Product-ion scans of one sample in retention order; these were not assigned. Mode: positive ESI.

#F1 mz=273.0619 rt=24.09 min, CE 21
Ion m/z | Abund
94.958 | 46
99.985 | 45
168.949 | 45
202.090 | 100

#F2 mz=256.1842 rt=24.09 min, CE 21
Ion m/z | Abund
56.928 | 2
194.009 | 14
244.740 | 2
256.184 | 100

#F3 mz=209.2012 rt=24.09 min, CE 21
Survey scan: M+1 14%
Ion m/z | Abund
78.875 | 2
138.843 | 2
166.216 | 2
175.036 | 2
209.201 | 100

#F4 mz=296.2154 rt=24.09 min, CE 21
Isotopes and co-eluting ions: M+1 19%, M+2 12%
Ion m/z | Abund
69.067 | 6
81.885 | 6
90.977 | 14
125.107 | 21
148.855 | 5
180.792 | 5
203.086 | 48
207.186 | 29
274.236 | 5
296.215 | 100

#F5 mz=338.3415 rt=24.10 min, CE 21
Ion m/z | Abund
66.836 | 16
68.656 | 15
99.920 | 16
131.625 | 16
240.858 | 15
338.342 | 100

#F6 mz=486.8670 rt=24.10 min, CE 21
Ion m/z | Abund
57.043 | 71
69.044 | 80
202.090 | 100
212.839 | 61
279.303 | 60
460.475 | 68

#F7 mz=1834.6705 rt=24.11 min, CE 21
Ion m/z | Abund
182.506 | 65
202.090 | 99
526.208 | 82
736.792 | 85
1084.702 | 84
1617.396 | 100

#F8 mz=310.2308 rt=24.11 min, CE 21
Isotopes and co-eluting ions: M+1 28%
Ion m/z | Abund
53.065 | 16
65.900 | 14
125.107 | 18
207.186 | 50
303.308 | 19
310.231 | 100

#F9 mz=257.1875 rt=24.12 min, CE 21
Ion m/z | Abund
135.003 | 9
196.007 | 12
203.085 | 54
209.029 | 9
218.188 | 10
257.188 | 100

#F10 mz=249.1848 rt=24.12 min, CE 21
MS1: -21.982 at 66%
Ion m/z | Abund
53.110 | 16
58.033 | 14
62.754 | 17
65.839 | 15
78.702 | 16
100.682 | 17
134.213 | 19
249.185 | 100

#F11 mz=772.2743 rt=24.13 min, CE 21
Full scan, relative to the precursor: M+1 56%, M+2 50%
Ion m/z | Abund
150.086 | 29
242.903 | 29
298.283 | 28
369.120 | 34
381.151 | 32
514.039 | 32
529.868 | 29
772.273 | 100

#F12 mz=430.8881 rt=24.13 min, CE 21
Ion m/z | Abund
74.927 | 17
98.984 | 38
158.964 | 50
203.086 | 100
262.327 | 19
430.887 | 24

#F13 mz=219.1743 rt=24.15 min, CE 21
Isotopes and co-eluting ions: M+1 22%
Ion m/z | Abund
87.051 | 6
92.927 | 6
219.174 | 100

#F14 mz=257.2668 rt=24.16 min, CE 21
Ion m/z | Abund
55.332 | 7
64.563 | 8
70.010 | 7
70.860 | 7
73.502 | 7
79.303 | 6
81.655 | 7
90.198 | 5
257.267 | 100

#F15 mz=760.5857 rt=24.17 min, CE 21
Ion m/z | Abund
149.045 | 29
184.073 | 62
239.094 | 21
281.053 | 41
299.062 | 100
300.063 | 29
301.061 | 26
343.016 | 22
356.069 | 23
357.069 | 24
359.029 | 33
360.028 | 27
417.034 | 33
429.091 | 21
430.090 | 25
431.087 | 32
505.105 | 41
760.587 | 24

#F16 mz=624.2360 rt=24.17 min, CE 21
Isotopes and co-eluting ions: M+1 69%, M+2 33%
Ion m/z | Abund
176.226 | 31
198.973 | 45
225.044 | 54
239.095 | 37
288.948 | 34
303.100 | 34
512.161 | 33
548.866 | 38
554.656 | 34
624.236 | 100

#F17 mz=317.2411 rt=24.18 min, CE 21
Ion m/z | Abund
79.893 | 43
102.128 | 100
110.068 | 47
266.784 | 41
303.070 | 44

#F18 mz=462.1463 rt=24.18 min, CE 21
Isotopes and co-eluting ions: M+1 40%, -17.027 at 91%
Ion m/z | Abund
78.891 | 15
123.865 | 16
199.929 | 15
203.085 | 100
313.111 | 19
319.055 | 16

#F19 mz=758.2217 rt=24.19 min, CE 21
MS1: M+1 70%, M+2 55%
Ion m/z | Abund
91.058 | 4
117.118 | 3
149.045 | 9
221.085 | 8
225.043 | 6
239.095 | 8
281.051 | 13
299.062 | 26
341.018 | 8
344.976 | 4
355.069 | 11
359.029 | 19
415.037 | 12
429.090 | 10
503.107 | 8
648.746 | 3
692.933 | 3
758.221 | 100

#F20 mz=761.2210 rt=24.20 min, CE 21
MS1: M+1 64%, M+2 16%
Ion m/z | Abund
91.865 | 8
135.824 | 8
155.034 | 8
184.074 | 27
203.085 | 42
229.206 | 7
281.052 | 10
359.029 | 8
408.793 | 9
417.034 | 10
418.036 | 8
430.088 | 9
454.811 | 10
455.743 | 8
462.888 | 8
486.141 | 8
761.221 | 100

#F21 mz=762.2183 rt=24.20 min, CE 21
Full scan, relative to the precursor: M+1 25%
Ion m/z | Abund
206.933 | 14
505.102 | 17
508.027 | 14
762.218 | 100

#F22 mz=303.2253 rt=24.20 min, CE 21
Ion m/z | Abund
102.128 | 62
103.067 | 22
203.085 | 100
268.902 | 20

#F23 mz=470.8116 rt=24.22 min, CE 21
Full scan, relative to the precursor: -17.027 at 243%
Ion m/z | Abund
65.044 | 18
170.084 | 20
184.815 | 25
203.085 | 100
222.848 | 19
227.219 | 20
229.952 | 19
394.999 | 20

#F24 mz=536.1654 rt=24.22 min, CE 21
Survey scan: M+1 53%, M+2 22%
Ion m/z | Abund
113.003 | 22
192.152 | 22
281.052 | 30
299.062 | 58
310.135 | 24
334.717 | 26
347.029 | 24
467.361 | 23
503.107 | 32
536.166 | 100

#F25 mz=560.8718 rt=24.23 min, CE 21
Ion m/z | Abund
96.858 | 15
158.964 | 25
202.078 | 100
203.086 | 20
302.209 | 19
386.991 | 18
442.963 | 18
502.010 | 17

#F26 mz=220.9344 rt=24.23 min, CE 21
Ion m/z | Abund
62.047 | 17
90.977 | 100
202.078 | 80
203.084 | 16
220.934 | 24

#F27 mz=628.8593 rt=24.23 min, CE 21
Ion m/z | Abund
73.992 | 21
104.092 | 20
110.056 | 24
158.964 | 36
202.078 | 100
203.083 | 29
211.212 | 22
284.808 | 28
314.144 | 21
358.229 | 22
518.475 | 26

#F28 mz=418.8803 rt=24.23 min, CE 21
Ion m/z | Abund
63.994 | 19
90.977 | 23
110.906 | 18
112.942 | 18
147.875 | 19
151.152 | 19
184.083 | 18
193.830 | 19
202.078 | 100
202.237 | 21
203.081 | 19
243.916 | 20
261.227 | 18
321.347 | 18
389.173 | 18
393.116 | 18
404.016 | 17
418.881 | 29

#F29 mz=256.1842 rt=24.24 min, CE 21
Ion m/z | Abund
57.070 | 2
194.009 | 13
202.078 | 8
256.184 | 100

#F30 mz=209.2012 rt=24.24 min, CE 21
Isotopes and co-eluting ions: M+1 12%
Ion m/z | Abund
50.990 | 2
149.023 | 2
202.077 | 11
209.201 | 100

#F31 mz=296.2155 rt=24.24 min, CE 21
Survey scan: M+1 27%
Ion m/z | Abund
53.072 | 5
54.063 | 5
90.977 | 11
125.107 | 19
159.983 | 5
186.808 | 6
202.077 | 36
207.185 | 45
296.215 | 100

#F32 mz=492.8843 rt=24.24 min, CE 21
Ion m/z | Abund
102.128 | 100
158.964 | 50
202.077 | 88
290.021 | 17
426.314 | 20
492.881 | 30

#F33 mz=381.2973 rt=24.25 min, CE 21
Ion m/z | Abund
65.923 | 21
70.036 | 20
115.053 | 22
202.078 | 100
209.865 | 20
370.247 | 19
381.297 | 40

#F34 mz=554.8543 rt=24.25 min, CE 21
Ion m/z | Abund
158.964 | 14
166.838 | 14
202.078 | 100
203.085 | 16
260.804 | 15
400.701 | 13

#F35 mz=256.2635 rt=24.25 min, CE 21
Ion m/z | Abund
58.929 | 1
62.055 | 1
127.093 | 1
157.079 | 1
169.807 | 1
170.829 | 1
194.010 | 8
202.078 | 6
203.082 | 1
236.154 | 1
256.263 | 100

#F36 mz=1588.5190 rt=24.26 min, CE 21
Ion m/z | Abund
178.282 | 22
202.078 | 100
203.086 | 25
215.033 | 22
230.370 | 20
234.915 | 18
255.173 | 20
268.622 | 21
358.581 | 21
415.909 | 27
449.396 | 22
924.544 | 21

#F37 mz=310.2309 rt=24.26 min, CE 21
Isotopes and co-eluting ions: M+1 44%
Ion m/z | Abund
64.921 | 16
79.070 | 18
107.053 | 16
111.984 | 17
125.107 | 30
202.078 | 77
207.185 | 53
223.943 | 15
249.126 | 18
310.231 | 100

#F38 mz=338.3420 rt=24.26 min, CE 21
Ion m/z | Abund
82.091 | 11
202.078 | 64
263.252 | 12
263.270 | 13
338.341 | 100

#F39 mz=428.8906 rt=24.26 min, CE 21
Ion m/z | Abund
83.966 | 20
98.985 | 24
126.008 | 20
126.904 | 18
127.154 | 19
198.206 | 19
202.078 | 100
208.953 | 27
210.809 | 19
285.272 | 19
314.305 | 20
341.020 | 21
359.029 | 57

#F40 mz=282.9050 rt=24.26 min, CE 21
Ion m/z | Abund
69.899 | 25
105.107 | 20
188.918 | 33
202.077 | 100

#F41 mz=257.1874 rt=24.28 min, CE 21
Ion m/z | Abund
122.996 | 13
203.085 | 82
257.188 | 100

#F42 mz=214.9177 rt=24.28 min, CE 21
Ion m/z | Abund
52.075 | 49
59.904 | 42
74.096 | 62
79.028 | 47
121.892 | 44
154.159 | 73
186.923 | 64
202.090 | 100

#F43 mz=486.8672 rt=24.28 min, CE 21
Ion m/z | Abund
63.900 | 11
104.959 | 13
203.085 | 100
255.962 | 13
486.867 | 14

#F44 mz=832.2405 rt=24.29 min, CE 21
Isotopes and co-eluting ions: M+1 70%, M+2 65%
Ion m/z | Abund
97.072 | 20
104.137 | 19
113.120 | 20
158.964 | 24
172.092 | 17
183.138 | 20
218.203 | 17
221.084 | 32
281.053 | 26
299.061 | 39
355.070 | 100
356.071 | 54
360.031 | 23

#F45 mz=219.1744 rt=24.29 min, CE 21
Ion m/z | Abund
87.922 | 7
203.085 | 44
219.174 | 100

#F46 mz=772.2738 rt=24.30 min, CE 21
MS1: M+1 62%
Ion m/z | Abund
188.878 | 41
215.008 | 43
274.151 | 42
316.058 | 38
442.380 | 38
772.269 | 100

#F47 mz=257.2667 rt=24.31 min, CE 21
Ion m/z | Abund
75.936 | 7
104.025 | 7
203.085 | 44
257.267 | 100

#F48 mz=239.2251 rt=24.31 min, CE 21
Ion m/z | Abund
54.059 | 42
67.092 | 54
89.060 | 54
102.128 | 100
232.185 | 50
236.734 | 54

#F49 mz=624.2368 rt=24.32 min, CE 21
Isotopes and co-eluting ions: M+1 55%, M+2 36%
Ion m/z | Abund
138.922 | 29
239.095 | 66
295.104 | 80
624.237 | 100

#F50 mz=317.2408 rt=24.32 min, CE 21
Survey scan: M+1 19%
Ion m/z | Abund
64.898 | 27
92.076 | 30
102.128 | 100
111.950 | 27
114.993 | 29
202.066 | 57
202.089 | 48
221.056 | 31
249.064 | 33

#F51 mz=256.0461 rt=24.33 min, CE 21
Ion m/z | Abund
54.037 | 8
98.135 | 7
152.914 | 7
194.010 | 64
203.085 | 41
246.029 | 9
256.046 | 100

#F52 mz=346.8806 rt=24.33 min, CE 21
Ion m/z | Abund
68.060 | 20
73.990 | 19
80.948 | 46
186.083 | 21
200.943 | 19
203.086 | 100
324.786 | 17
329.283 | 24

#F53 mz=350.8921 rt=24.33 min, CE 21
Ion m/z | Abund
90.977 | 14
134.138 | 16
184.809 | 23
202.065 | 23
203.085 | 100
256.906 | 20
280.231 | 17
350.892 | 24

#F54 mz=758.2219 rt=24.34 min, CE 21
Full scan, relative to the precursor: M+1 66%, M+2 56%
Ion m/z | Abund
149.045 | 7
157.984 | 3
167.056 | 3
203.085 | 11
221.084 | 7
225.043 | 5
239.095 | 6
281.051 | 18
299.062 | 27
341.018 | 7
355.070 | 13
359.029 | 11
415.036 | 15
429.087 | 11
432.945 | 3
472.713 | 3
503.107 | 10
758.221 | 100

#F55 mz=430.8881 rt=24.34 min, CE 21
Ion m/z | Abund
62.906 | 19
98.984 | 31
118.948 | 20
127.166 | 19
144.939 | 20
157.090 | 21
158.964 | 52
186.846 | 22
203.085 | 100
226.283 | 19
302.330 | 22
362.948 | 23
430.888 | 26

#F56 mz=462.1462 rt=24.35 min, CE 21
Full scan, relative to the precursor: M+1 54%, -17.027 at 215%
Ion m/z | Abund
86.082 | 81
144.100 | 87
145.976 | 73
155.975 | 100
301.921 | 80
335.968 | 79

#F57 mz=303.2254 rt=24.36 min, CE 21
Ion m/z | Abund
60.092 | 16
102.128 | 41
203.085 | 100
274.159 | 15

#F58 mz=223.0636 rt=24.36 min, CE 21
Ion m/z | Abund
149.023 | 34
161.995 | 16
201.905 | 19
223.063 | 100

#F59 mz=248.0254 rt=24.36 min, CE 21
Ion m/z | Abund
174.973 | 18
222.156 | 15
248.025 | 100

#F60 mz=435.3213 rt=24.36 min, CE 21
Ion m/z | Abund
115.929 | 14
203.085 | 100
244.747 | 17
354.787 | 14

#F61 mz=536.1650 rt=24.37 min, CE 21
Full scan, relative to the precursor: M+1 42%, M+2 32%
Ion m/z | Abund
212.229 | 35
241.118 | 29
281.051 | 34
299.061 | 61
487.679 | 31
536.164 | 100

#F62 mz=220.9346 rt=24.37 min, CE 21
Ion m/z | Abund
90.977 | 100
113.148 | 23
125.113 | 23
206.065 | 21

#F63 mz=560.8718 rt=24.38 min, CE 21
Ion m/z | Abund
82.881 | 41
116.129 | 44
120.925 | 40
121.929 | 47
158.964 | 68
197.185 | 47
278.040 | 47
337.270 | 47
424.898 | 100

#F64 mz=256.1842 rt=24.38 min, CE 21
Ion m/z | Abund
101.086 | 2
124.931 | 2
194.009 | 15
194.125 | 2
208.079 | 2
256.184 | 100

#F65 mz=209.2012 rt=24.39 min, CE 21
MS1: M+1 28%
Ion m/z | Abund
80.091 | 2
100.935 | 2
209.201 | 100

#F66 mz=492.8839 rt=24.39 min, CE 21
Ion m/z | Abund
102.128 | 100
151.064 | 19
158.964 | 49
170.806 | 19
176.131 | 16
202.090 | 30
356.909 | 22
492.882 | 34

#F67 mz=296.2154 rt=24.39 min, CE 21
Ion m/z | Abund
125.107 | 18
173.985 | 5
178.061 | 5
207.186 | 35
296.216 | 100

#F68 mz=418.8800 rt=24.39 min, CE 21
Ion m/z | Abund
51.909 | 14
67.071 | 15
68.969 | 14
75.933 | 12
79.058 | 12
129.016 | 15
137.871 | 12
137.968 | 12
142.913 | 13
203.086 | 100
234.171 | 14
414.021 | 13
418.882 | 15

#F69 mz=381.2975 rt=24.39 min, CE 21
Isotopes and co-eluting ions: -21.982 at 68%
Ion m/z | Abund
51.039 | 18
55.895 | 17
62.094 | 16
66.986 | 17
83.925 | 17
133.821 | 15
147.933 | 15
166.124 | 16
203.085 | 100
297.682 | 15
312.103 | 17
345.028 | 18
355.165 | 18

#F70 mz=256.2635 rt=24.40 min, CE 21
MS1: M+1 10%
Ion m/z | Abund
51.073 | 1
72.921 | 1
80.912 | 1
84.929 | 1
194.009 | 12
203.085 | 8
256.263 | 100

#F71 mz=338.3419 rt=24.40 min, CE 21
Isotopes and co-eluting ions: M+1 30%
Ion m/z | Abund
51.062 | 17
72.037 | 15
88.034 | 15
92.988 | 15
129.905 | 15
178.995 | 14
203.085 | 99
234.760 | 16
256.264 | 16
322.905 | 15
325.703 | 16
338.342 | 100

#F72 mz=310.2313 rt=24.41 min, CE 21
Ion m/z | Abund
114.078 | 16
125.107 | 28
177.885 | 18
202.090 | 25
207.185 | 54
294.692 | 17
310.231 | 100

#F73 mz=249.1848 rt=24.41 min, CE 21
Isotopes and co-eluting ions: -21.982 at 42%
Ion m/z | Abund
60.090 | 15
128.121 | 16
161.097 | 17
203.085 | 85
226.762 | 15
249.184 | 100

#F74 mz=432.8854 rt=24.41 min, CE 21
Ion m/z | Abund
98.984 | 100
101.864 | 52
122.041 | 49
158.096 | 46
202.090 | 77
409.412 | 47

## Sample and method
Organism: Homo sapiens; human cytomegalovirus
MS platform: Thermo Orbitrap Exploris 240
Sample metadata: strain: primary human foreskin fibroblasts (HFF); treatment: HCMV infection with phosphonoacetic acid; dose: 100 ug/mL; time: 72 hours post infection; material: cultured primary fibroblast cells; method: positive mode, reversed phase C18
Data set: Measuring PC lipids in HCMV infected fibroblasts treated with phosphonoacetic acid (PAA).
